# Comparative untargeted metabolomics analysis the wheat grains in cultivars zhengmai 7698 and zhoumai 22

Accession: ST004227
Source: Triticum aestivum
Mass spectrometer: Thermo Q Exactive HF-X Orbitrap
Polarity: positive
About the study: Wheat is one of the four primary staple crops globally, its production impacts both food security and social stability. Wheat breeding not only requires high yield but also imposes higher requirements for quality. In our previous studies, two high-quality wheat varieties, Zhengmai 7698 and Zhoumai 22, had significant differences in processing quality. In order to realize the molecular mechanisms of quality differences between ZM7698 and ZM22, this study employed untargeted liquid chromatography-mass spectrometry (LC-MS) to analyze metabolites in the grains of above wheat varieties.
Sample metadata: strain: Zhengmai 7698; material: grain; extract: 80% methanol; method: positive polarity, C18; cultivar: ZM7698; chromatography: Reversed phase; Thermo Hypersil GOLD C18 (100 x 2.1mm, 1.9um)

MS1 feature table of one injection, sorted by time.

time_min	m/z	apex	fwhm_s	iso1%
11.40	1159.3317	9.4e6	8	141
11.40	955.5971	6.0e6	6	56
11.40	166.0615	4.0e6	20	-
11.41	758.6323	1.5e7	16	48
11.41	1160.8394	5.2e6	9	-
11.41	767.5811	4.5e6	8	27
11.42	826.5456	3.8e6	10	61
11.43	817.5431	2.6e7	7	51
11.43	796.5230	2.2e7	12	46
11.43	105.0400	7.4e6	29	-
11.43	449.3390	6.5e6	5	36
11.44	391.2740	1.0e7	12	49
11.44	111.0208	6.8e6	63	-
11.44	483.3061	6.7e6	8	-
11.44	335.2430	4.4e6	14	-
11.45	758.6728	9.4e6	13	45
11.45	758.4411	6.2e6	5	48
11.46	339.2894	1.2e7	10	23
11.46	119.0556	5.2e6	26	-
11.46	960.6626	3.7e6	7	62
11.47	433.3074	2.5e7	5	32
11.47	620.5320	1.0e7	14	26
11.47	381.2675	4.7e6	5	-
11.47	107.2907	3.3e6	8	-
11.48	778.5416	2.0e7	20	38
11.48	411.3251	1.7e7	6	31
11.48	288.9219	1.6e7	12	-
11.48	220.9346	1.4e7	9	-
11.48	410.3175	1.1e7	5	-
11.48	151.0754	6.7e6	5	-
11.48	722.1855	6.4e6	6	-
11.48	137.0659	6.1e6	26	-
11.48	107.2883	5.4e6	8	-
11.48	834.5980	3.5e6	15	56
11.48	449.2815	3.4e6	4	-
11.49	191.1068	1.2e7	6	-
11.49	418.8795	4.9e6	6	-
11.49	981.5915	4.0e6	8	58
11.50	716.2280	4.8e6	5	62
11.50	483.8074	4.0e6	8	60
